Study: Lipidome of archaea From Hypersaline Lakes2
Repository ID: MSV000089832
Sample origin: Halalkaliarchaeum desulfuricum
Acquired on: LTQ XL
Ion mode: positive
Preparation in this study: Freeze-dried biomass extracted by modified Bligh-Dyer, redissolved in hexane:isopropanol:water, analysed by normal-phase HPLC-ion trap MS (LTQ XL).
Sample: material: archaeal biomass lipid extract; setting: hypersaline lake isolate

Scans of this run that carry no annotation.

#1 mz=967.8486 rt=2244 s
m/z (Th)  rel. int.
231.0070  4.2
249.0767  23.8
585.5284  2.7
589.3572  2.5
603.3935  7.7
621.4439  2.6
799.8911  2.1
933.8160  11.8
935.0671  12.8
935.8056  45.3
936.7083  11.0
947.7849  26.4
948.9904  23.3
949.7111  100.0
950.7790  23.7

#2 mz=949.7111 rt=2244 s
m/z (Th)  rel. int.
217.1189  6.2
230.9543  17.1
249.0860  96.0
277.3460  4.5
291.2352  4.9
305.1305  4.4
337.3215  9.0
435.4815  10.1
449.5350  5.1
529.4836  18.8
571.3911  12.8
585.5219  80.4
586.5856  11.3
603.3973  100.0
604.4432  7.9
651.6236  13.4
669.5212  4.7
699.8663  5.1
701.8741  5.2
741.6365  4.6
767.5926  5.6
867.6011  7.8

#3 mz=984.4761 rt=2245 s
m/z (Th)  rel. int.
249.1143  3.9
309.2612  3.9
311.3467  6.2
354.3463  5.7
355.3369  3.7
399.2070  6.3
601.6466  4.1
643.4976  8.8
705.6503  4.7
734.6064  4.9
872.2498  5.3
928.7981  36.8
929.8066  22.9
946.8401  34.8
947.8232  20.3
948.7239  5.3
953.9039  3.8
964.7148  39.8
965.8936  100.0
967.1182  19.3
981.9648  5.5
982.8226  12.3

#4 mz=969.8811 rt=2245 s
m/z (Th)  rel. int.
231.1370  5.0
249.0796  31.9
585.3666  2.9
603.3845  7.0
604.4077  2.2
935.8060  47.1
936.7719  28.7
937.7949  24.3
938.8333  3.2
949.7598  100.0
950.7088  58.7
951.6829  53.8
952.7734  5.5

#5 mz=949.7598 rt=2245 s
m/z (Th)  rel. int.
217.1178  7.9
231.1673  15.8
249.0555  100.0
250.0518  4.1
305.1008  9.9
337.3806  6.0
402.6788  4.6
435.4731  7.7
449.5422  8.3
529.3005  17.2
571.2985  9.6
585.4088  91.4
586.4661  17.4
603.4064  84.4
604.3817  19.8
651.4926  23.8
652.5319  4.6
669.4885  7.6
701.8328  6.3
702.7840  3.6
853.7130  3.6
867.6561  7.0

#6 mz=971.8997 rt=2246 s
m/z (Th)  rel. int.
231.0902  5.3
249.0488  34.7
250.0341  2.2
603.4074  3.6
604.3239  2.2
803.7469  2.8
937.6817  44.2
938.7546  21.0
939.7720  47.9
940.8513  8.3
951.7146  91.7
952.7341  47.8
953.7883  100.0
954.8246  16.6

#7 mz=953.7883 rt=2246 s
m/z (Th)  rel. int.
217.0296  5.8
231.0983  14.4
249.0905  100.0
250.1054  6.9
305.2083  5.1
405.5004  14.0
435.3526  5.5
505.5037  5.3
529.4019  19.7
530.4457  7.6
571.5477  7.0
585.5176  42.1
586.5347  23.6
587.4540  9.6
599.5738  13.2
603.4893  39.2
604.4202  20.8
605.5306  12.2
653.5309  9.7
655.0046  5.7
655.6548  22.2
673.5140  12.3

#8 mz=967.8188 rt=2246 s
m/z (Th)  rel. int.
231.0920  4.1
249.1061  25.0
585.5093  3.8
603.4092  7.1
621.4001  3.3
933.7266  13.5
934.8535  8.8
935.7547  47.4
936.7064  10.3
947.6845  31.3
948.8890  27.5
949.7182  100.0
950.7412  22.7

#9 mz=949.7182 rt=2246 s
m/z (Th)  rel. int.
217.0715  6.3
230.9677  20.9
249.0724  100.0
305.1105  6.6
337.3796  11.4
401.4052  26.3
402.6530  10.5
435.4541  9.3
529.2811  24.0
571.4857  13.0
585.4262  81.2
586.4596  6.6
603.3508  85.2
604.5275  9.9
649.4136  7.7
651.5164  10.9
669.4818  8.0
699.8654  6.3
700.9462  6.3
701.7834  5.8
741.6335  5.0
867.7121  7.7

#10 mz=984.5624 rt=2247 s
m/z (Th)  rel. int.
249.0896  6.8
371.2958  6.9
575.3956  7.0
643.4976  33.2
664.9427  8.6
737.9724  6.0
751.4238  10.3
777.6962  6.2
817.7996  8.4
903.8765  7.8
929.4797  37.5
935.6335  6.2
946.6066  32.0
947.7851  65.1
950.8635  7.4
952.8432  7.5
964.2574  29.2
965.0638  62.4
965.8956  100.0
966.8306  26.0
981.8940  6.7
982.8159  12.9

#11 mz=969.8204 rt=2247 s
m/z (Th)  rel. int.
231.1175  4.7
249.0389  31.5
585.4399  2.3
603.4741  8.3
604.5131  2.7
799.7192  2.1
935.7083  45.7
936.7443  27.5
937.7654  20.1
949.7348  100.0
950.7379  56.8
951.7554  43.4
952.7194  4.9

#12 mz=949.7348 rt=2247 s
m/z (Th)  rel. int.
231.1226  17.6
249.0753  100.0
305.1351  8.8
385.4675  5.1
403.3683  43.7
435.4197  12.3
449.5165  13.6
529.3729  21.3
530.3457  4.8
571.4724  9.6
585.5003  85.4
586.5505  14.1
595.2641  7.4
603.4325  81.7
604.4433  19.5
651.4989  11.8
652.4077  5.7
669.4243  8.5
701.8679  9.5
727.7112  4.7
854.0825  4.9
867.7170  7.2
